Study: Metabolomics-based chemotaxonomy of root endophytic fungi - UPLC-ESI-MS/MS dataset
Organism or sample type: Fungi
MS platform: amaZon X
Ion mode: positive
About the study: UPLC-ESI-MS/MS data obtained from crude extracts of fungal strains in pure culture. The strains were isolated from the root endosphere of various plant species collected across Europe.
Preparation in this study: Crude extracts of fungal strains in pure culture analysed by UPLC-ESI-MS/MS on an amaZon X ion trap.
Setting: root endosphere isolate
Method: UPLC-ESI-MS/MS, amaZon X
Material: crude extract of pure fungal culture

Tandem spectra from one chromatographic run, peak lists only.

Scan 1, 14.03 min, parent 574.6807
259.2665 (rel. 116)
260.2314 (rel. 26)
276.2769 (rel. 159)
277.2756 (rel. 110)
280.2153 (rel. 209)
281.2454 (rel. 42)
295.2595 (rel. 23)
296.2719 (rel. 41)
298.3558 (rel. 22)
336.2588 (rel. 47)
376.3637 (rel. 104)
394.3050 (rel. 57)
510.4880 (rel. 63)
526.4470 (rel. 49)
527.4919 (rel. 21)
538.5196 (rel. 579)
539.4781 (rel. 199)
540.5206 (rel. 36)
555.5168 (rel. 35)
556.4894 (rel. 999)
557.4690 (rel. 371)
558.5028 (rel. 72)

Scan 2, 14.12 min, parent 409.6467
133.0874 (rel. 61)
173.0398 (rel. 69)
189.1078 (rel. 132)
229.1069 (rel. 106)
257.0754 (rel. 63)
267.2016 (rel. 133)
269.1299 (rel. 69)
281.1809 (rel. 54)
283.1233 (rel. 183)
284.1359 (rel. 187)
285.1440 (rel. 999)
286.1331 (rel. 174)
296.1566 (rel. 53)
297.1569 (rel. 55)
299.1489 (rel. 55)
311.1793 (rel. 96)
321.1880 (rel. 85)
325.1314 (rel. 97)
339.1581 (rel. 383)
391.2720 (rel. 198)
392.3729 (rel. 174)
393.3226 (rel. 74)

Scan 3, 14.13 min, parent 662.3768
218.0794 (rel. 164)
314.1774 (rel. 160)
324.2475 (rel. 215)
336.1588 (rel. 999)
337.1823 (rel. 185)
342.1891 (rel. 330)
416.7187 (rel. 158)
425.7363 (rel. 866)
426.2037 (rel. 705)
426.6819 (rel. 727)
449.2337 (rel. 280)
549.2839 (rel. 909)
550.3252 (rel. 158)
561.7197 (rel. 546)
562.2113 (rel. 458)
562.7157 (rel. 174)
563.1891 (rel. 346)
601.6582 (rel. 208)
650.6899 (rel. 317)
651.3971 (rel. 353)
651.8641 (rel. 194)
660.4528 (rel. 324)

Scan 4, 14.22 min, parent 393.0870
113.1075 (rel. 60)
121.0493 (rel. 35)
148.9870 (rel. 999)
149.9876 (rel. 92)
167.0382 (rel. 197)
173.0480 (rel. 33)
211.1603 (rel. 41)
213.0542 (rel. 29)
225.1549 (rel. 30)
260.1647 (rel. 115)
260.9156 (rel. 71)
261.7068 (rel. 27)
267.1669 (rel. 62)
268.0915 (rel. 197)
269.1147 (rel. 107)
279.0847 (rel. 472)
280.0592 (rel. 61)
281.1368 (rel. 463)
309.1625 (rel. 27)
335.1362 (rel. 44)
375.1573 (rel. 65)
376.3133 (rel. 39)

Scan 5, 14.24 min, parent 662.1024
218.1302 (rel. 189)
324.1967 (rel. 214)
336.1670 (rel. 999)
342.2012 (rel. 301)
417.3219 (rel. 169)
425.6902 (rel. 922)
426.1983 (rel. 545)
426.7085 (rel. 475)
427.2077 (rel. 241)
435.2603 (rel. 185)
449.2448 (rel. 280)
542.3289 (rel. 478)
543.3262 (rel. 236)
549.2878 (rel. 835)
550.2689 (rel. 237)
561.7236 (rel. 579)
562.1846 (rel. 199)
562.6558 (rel. 234)
650.4710 (rel. 314)
651.9218 (rel. 260)
652.5231 (rel. 170)
659.4662 (rel. 167)

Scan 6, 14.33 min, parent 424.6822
154.0694 (rel. 25)
296.3135 (rel. 53)
297.3552 (rel. 35)
350.2955 (rel. 138)
351.4050 (rel. 29)
352.3361 (rel. 30)
360.3469 (rel. 47)
361.3336 (rel. 26)
378.3492 (rel. 55)
396.3690 (rel. 66)
406.3692 (rel. 999)
407.3337 (rel. 263)
408.4156 (rel. 40)

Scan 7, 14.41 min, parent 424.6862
128.0378 (rel. 26)
297.3039 (rel. 31)
338.4179 (rel. 25)
350.3208 (rel. 167)
351.3107 (rel. 30)
360.3600 (rel. 33)
361.3585 (rel. 26)
378.4138 (rel. 34)
388.3799 (rel. 42)
396.3585 (rel. 75)
406.3580 (rel. 999)
407.3563 (rel. 273)
408.3320 (rel. 25)

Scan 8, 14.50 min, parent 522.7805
271.3209 (rel. 21)
296.3139 (rel. 999)
297.3121 (rel. 225)
298.3347 (rel. 148)
299.3254 (rel. 25)
310.3322 (rel. 33)
503.3487 (rel. 35)
504.3945 (rel. 41)
505.5476 (rel. 29)

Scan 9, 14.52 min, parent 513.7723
215.1018 (rel. 159)
256.2390 (rel. 220)
297.1405 (rel. 172)
327.0693 (rel. 251)
347.3589 (rel. 153)
350.0305 (rel. 163)
375.9882 (rel. 179)
383.4266 (rel. 212)
388.0139 (rel. 298)
389.9696 (rel. 199)
422.5171 (rel. 171)
427.2317 (rel. 179)
468.3990 (rel. 230)
477.3830 (rel. 339)
479.2955 (rel. 999)
484.3557 (rel. 183)
494.1267 (rel. 170)
494.5320 (rel. 320)
495.3254 (rel. 792)
496.4254 (rel. 559)
497.3558 (rel. 180)
512.1812 (rel. 573)

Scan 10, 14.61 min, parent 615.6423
195.0705 (rel. 267)
303.2133 (rel. 37)
335.1919 (rel. 999)
336.2405 (rel. 189)
337.1780 (rel. 26)
472.2761 (rel. 21)
530.4592 (rel. 27)
541.3346 (rel. 29)
557.3689 (rel. 125)
558.4806 (rel. 36)
604.9911 (rel. 29)

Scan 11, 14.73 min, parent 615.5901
195.0129 (rel. 274)
290.9281 (rel. 63)
295.9914 (rel. 62)
323.3538 (rel. 69)
335.1740 (rel. 999)
357.0299 (rel. 61)
371.2277 (rel. 92)
372.2461 (rel. 79)
415.2107 (rel. 86)
445.4508 (rel. 84)
446.2045 (rel. 88)
459.3806 (rel. 76)
557.3237 (rel. 177)
558.4171 (rel. 60)
564.1306 (rel. 92)
569.2358 (rel. 66)
584.3232 (rel. 117)
585.2993 (rel. 59)
596.3372 (rel. 174)
597.4022 (rel. 85)
598.3638 (rel. 122)
599.2326 (rel. 108)

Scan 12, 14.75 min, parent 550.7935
237.0387 (rel. 27)
296.3389 (rel. 116)
297.1639 (rel. 33)
298.3287 (rel. 999)
299.3273 (rel. 242)
313.3496 (rel. 27)
343.2068 (rel. 43)
392.3206 (rel. 31)
393.1695 (rel. 88)
407.2316 (rel. 29)
425.1871 (rel. 31)
442.3282 (rel. 30)
461.3540 (rel. 35)
488.4962 (rel. 26)
491.4294 (rel. 41)
518.2900 (rel. 27)
531.4529 (rel. 55)
532.4706 (rel. 26)
533.3604 (rel. 89)
534.3622 (rel. 49)
535.3540 (rel. 199)
535.4913 (rel. 37)

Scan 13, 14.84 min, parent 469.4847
285.1905 (rel. 224)
291.0533 (rel. 337)
296.2820 (rel. 247)
321.1022 (rel. 440)
325.2721 (rel. 244)
335.2068 (rel. 544)
337.1289 (rel. 435)
364.2093 (rel. 412)
367.3031 (rel. 226)
381.3347 (rel. 458)
408.3742 (rel. 292)
421.4283 (rel. 262)
422.3148 (rel. 242)
423.3342 (rel. 364)
428.7406 (rel. 224)
435.3034 (rel. 289)
449.3123 (rel. 315)
450.1704 (rel. 338)
450.3758 (rel. 398)
451.4167 (rel. 999)
452.2797 (rel. 587)
467.1484 (rel. 878)

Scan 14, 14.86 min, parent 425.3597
146.0382 (rel. 48)
148.1469 (rel. 28)
171.9909 (rel. 43)
172.9906 (rel. 30)
196.0987 (rel. 28)
241.1474 (rel. 25)
283.0538 (rel. 45)
296.3066 (rel. 151)
350.3268 (rel. 152)
360.1483 (rel. 27)
363.3031 (rel. 56)
372.2408 (rel. 43)
378.3301 (rel. 70)
389.2934 (rel. 59)
396.0896 (rel. 30)
396.4086 (rel. 216)
397.2785 (rel. 56)
406.3548 (rel. 999)
407.3663 (rel. 273)
408.3635 (rel. 83)
415.2875 (rel. 31)
423.2191 (rel. 113)

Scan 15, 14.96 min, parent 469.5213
283.1363 (rel. 92)
335.1765 (rel. 68)
337.1157 (rel. 143)
338.3503 (rel. 62)
339.1165 (rel. 233)
341.2260 (rel. 71)
386.1713 (rel. 60)
391.7585 (rel. 60)
399.2233 (rel. 101)
405.1364 (rel. 64)
406.1609 (rel. 84)
409.3774 (rel. 64)
410.2641 (rel. 91)
413.3097 (rel. 81)
414.2549 (rel. 100)
441.2512 (rel. 56)
442.2812 (rel. 61)
449.3653 (rel. 127)
450.4171 (rel. 330)
451.2436 (rel. 266)
452.4210 (rel. 134)
467.2026 (rel. 999)

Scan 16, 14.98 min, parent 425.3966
190.0466 (rel. 41)
200.0429 (rel. 46)
268.0977 (rel. 126)
294.0693 (rel. 97)
296.1801 (rel. 70)
297.2230 (rel. 45)
312.1490 (rel. 55)
338.3639 (rel. 51)
350.3330 (rel. 153)
361.3734 (rel. 63)
365.2139 (rel. 78)
378.3382 (rel. 44)
379.3120 (rel. 117)
380.3297 (rel. 37)
381.3792 (rel. 40)
389.3234 (rel. 56)
396.3625 (rel. 155)
405.3147 (rel. 71)
406.3396 (rel. 999)
407.3125 (rel. 426)
408.2483 (rel. 165)
423.1794 (rel. 337)

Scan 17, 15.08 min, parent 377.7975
142.0460 (rel. 120)
157.0462 (rel. 610)
159.1231 (rel. 699)
171.0593 (rel. 602)
183.1006 (rel. 163)
185.1137 (rel. 124)
197.0483 (rel. 148)
199.0701 (rel. 102)
209.1191 (rel. 122)
211.1381 (rel. 146)
213.1682 (rel. 152)
237.1269 (rel. 130)
251.1269 (rel. 524)
252.1032 (rel. 134)
253.1596 (rel. 498)
254.1418 (rel. 147)
281.1864 (rel. 112)
283.2604 (rel. 109)
293.1741 (rel. 999)
294.1273 (rel. 179)
297.2537 (rel. 104)
307.1841 (rel. 226)

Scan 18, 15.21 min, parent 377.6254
157.1155 (rel. 76)
171.1621 (rel. 65)
183.1115 (rel. 175)
185.1517 (rel. 90)
197.0748 (rel. 89)
209.0833 (rel. 73)
211.1205 (rel. 67)
213.1732 (rel. 119)
227.1181 (rel. 76)
237.1687 (rel. 98)
251.1416 (rel. 539)
252.1418 (rel. 145)
253.1696 (rel. 211)
254.1357 (rel. 80)
265.1542 (rel. 64)
283.2086 (rel. 178)
293.2036 (rel. 999)
294.2183 (rel. 285)
297.2089 (rel. 163)
307.1758 (rel. 263)
335.1956 (rel. 73)
358.3515 (rel. 72)

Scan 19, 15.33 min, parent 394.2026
134.0954 (rel. 999)
135.1035 (rel. 95)
171.0882 (rel. 29)
173.0564 (rel. 181)
174.0723 (rel. 33)
199.0972 (rel. 28)
213.1395 (rel. 50)
251.1334 (rel. 31)
252.1962 (rel. 31)
267.1595 (rel. 21)
282.1748 (rel. 81)
308.2515 (rel. 35)
322.2422 (rel. 284)
323.2290 (rel. 272)
324.2392 (rel. 33)
375.3176 (rel. 34)
376.2486 (rel. 28)

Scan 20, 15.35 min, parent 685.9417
214.1666 (rel. 194)
297.9138 (rel. 101)
404.2632 (rel. 106)
445.0496 (rel. 103)
461.7726 (rel. 98)
513.2244 (rel. 116)
515.3439 (rel. 443)
545.2732 (rel. 107)
559.2187 (rel. 106)
567.2530 (rel. 117)
597.3352 (rel. 136)
599.2426 (rel. 215)
640.2962 (rel. 999)
641.3527 (rel. 309)
642.2487 (rel. 119)
643.2747 (rel. 88)
663.4907 (rel. 100)
666.2518 (rel. 277)
667.3717 (rel. 90)
669.2980 (rel. 96)
681.3706 (rel. 159)
683.4335 (rel. 141)

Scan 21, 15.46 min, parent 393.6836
171.0959 (rel. 31)
199.1246 (rel. 65)
211.1514 (rel. 67)
212.1085 (rel. 29)
213.1343 (rel. 28)
227.0960 (rel. 60)
235.1217 (rel. 28)
249.1385 (rel. 33)
251.1433 (rel. 34)
253.1383 (rel. 34)
265.2256 (rel. 26)
267.1783 (rel. 237)
268.1617 (rel. 999)
269.1711 (rel. 387)
270.1272 (rel. 44)
283.1764 (rel. 38)
291.1154 (rel. 31)
309.1437 (rel. 60)
323.1962 (rel. 28)
335.1971 (rel. 140)
336.2608 (rel. 44)
375.2302 (rel. 29)

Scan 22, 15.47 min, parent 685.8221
214.0841 (rel. 103)
223.9282 (rel. 177)
356.1490 (rel. 231)
405.1470 (rel. 167)
422.1613 (rel. 242)
425.4593 (rel. 174)
467.2089 (rel. 109)
495.3044 (rel. 382)
550.3976 (rel. 226)
569.3345 (rel. 225)
570.2683 (rel. 165)
599.3966 (rel. 128)
615.4903 (rel. 147)
624.7412 (rel. 240)
639.8969 (rel. 258)
640.2975 (rel. 999)
641.3358 (rel. 110)
644.1779 (rel. 153)
647.6166 (rel. 111)
652.4905 (rel. 115)
664.2787 (rel. 573)
666.4456 (rel. 178)

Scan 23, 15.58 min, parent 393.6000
134.1255 (rel. 58)
171.0790 (rel. 48)
199.0626 (rel. 69)
211.1339 (rel. 80)
225.1206 (rel. 51)
227.1691 (rel. 55)
241.1667 (rel. 33)
251.1329 (rel. 64)
265.1801 (rel. 72)
267.1406 (rel. 281)
268.1377 (rel. 999)
269.1694 (rel. 462)
270.0822 (rel. 41)
283.2534 (rel. 41)
291.1636 (rel. 46)
310.2007 (rel. 46)
323.2631 (rel. 45)
335.2388 (rel. 181)
336.2783 (rel. 30)
375.3063 (rel. 74)
376.3895 (rel. 39)
377.2748 (rel. 44)

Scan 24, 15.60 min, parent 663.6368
336.1569 (rel. 197)
337.1628 (rel. 51)
354.1806 (rel. 33)
449.2994 (rel. 80)
450.2724 (rel. 23)
495.2908 (rel. 327)
496.2660 (rel. 180)
497.2128 (rel. 27)
549.2997 (rel. 312)
550.3875 (rel. 70)
551.3165 (rel. 906)
552.3074 (rel. 398)
553.3403 (rel. 34)
607.3495 (rel. 999)
608.3068 (rel. 300)

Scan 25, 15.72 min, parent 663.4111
218.0966 (rel. 74)
219.2201 (rel. 27)
236.0432 (rel. 28)
336.1790 (rel. 774)
337.2073 (rel. 130)
354.1578 (rel. 82)
434.2913 (rel. 38)
449.2733 (rel. 259)
450.2794 (rel. 44)
462.1993 (rel. 48)
495.2406 (rel. 274)
496.2665 (rel. 152)
531.2899 (rel. 25)
548.3359 (rel. 35)
549.2955 (rel. 999)
550.3062 (rel. 294)
551.2610 (rel. 944)
552.3046 (rel. 277)
576.2859 (rel. 54)
577.3974 (rel. 24)
607.3157 (rel. 926)
608.2844 (rel. 308)

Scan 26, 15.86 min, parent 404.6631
134.1084 (rel. 49)
135.0898 (rel. 33)
212.1285 (rel. 129)
221.0969 (rel. 62)
264.2092 (rel. 32)
283.2661 (rel. 41)
284.2615 (rel. 239)
285.1987 (rel. 35)
292.2645 (rel. 34)
293.0424 (rel. 40)
301.9359 (rel. 34)
303.2249 (rel. 58)
316.2207 (rel. 68)
321.2796 (rel. 35)
347.2033 (rel. 47)
358.1931 (rel. 51)
362.2283 (rel. 45)
373.9382 (rel. 60)
374.1467 (rel. 38)
382.7717 (rel. 61)
386.3913 (rel. 999)
387.3818 (rel. 338)

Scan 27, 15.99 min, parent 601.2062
349.1384 (rel. 114)
350.1486 (rel. 20)
459.3745 (rel. 21)
582.3022 (rel. 28)
599.2571 (rel. 999)

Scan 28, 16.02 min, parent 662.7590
218.1075 (rel. 115)
236.1423 (rel. 35)
336.1395 (rel. 999)
337.1077 (rel. 185)
338.1546 (rel. 22)
354.1461 (rel. 109)
434.2673 (rel. 26)
449.2834 (rel. 248)
450.1965 (rel. 62)
462.1549 (rel. 24)
462.3538 (rel. 31)
495.2698 (rel. 142)
496.2964 (rel. 55)
548.3572 (rel. 43)
549.2883 (rel. 899)
550.2576 (rel. 239)
551.2357 (rel. 221)
552.3872 (rel. 71)
576.1499 (rel. 56)
577.3101 (rel. 29)
607.2864 (rel. 124)
608.3660 (rel. 23)

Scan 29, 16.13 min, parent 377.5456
129.0719 (rel. 120)
157.0751 (rel. 245)
159.1020 (rel. 249)
171.0701 (rel. 258)
183.0739 (rel. 245)
195.0754 (rel. 187)
197.0925 (rel. 151)
211.0938 (rel. 181)
225.1097 (rel. 182)
250.1812 (rel. 103)
251.1473 (rel. 779)
252.1884 (rel. 193)
253.1762 (rel. 450)
269.2462 (rel. 115)
279.1292 (rel. 172)
283.2085 (rel. 202)
293.1664 (rel. 999)
294.1193 (rel. 306)
298.2257 (rel. 109)
307.2928 (rel. 202)
311.1983 (rel. 150)
335.1898 (rel. 123)

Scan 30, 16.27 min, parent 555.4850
309.3557 (rel. 213)
317.1215 (rel. 280)
344.1214 (rel. 213)
371.1093 (rel. 423)
405.1943 (rel. 396)
423.1169 (rel. 269)
426.2933 (rel. 307)
511.1679 (rel. 838)
512.2169 (rel. 350)
513.0065 (rel. 289)
514.5105 (rel. 325)
519.3684 (rel. 585)
520.4854 (rel. 250)
521.3898 (rel. 265)
525.0370 (rel. 420)
525.5126 (rel. 251)
526.0933 (rel. 337)
536.3582 (rel. 490)
537.4020 (rel. 528)
538.4457 (rel. 295)
539.0182 (rel. 999)
553.3453 (rel. 277)
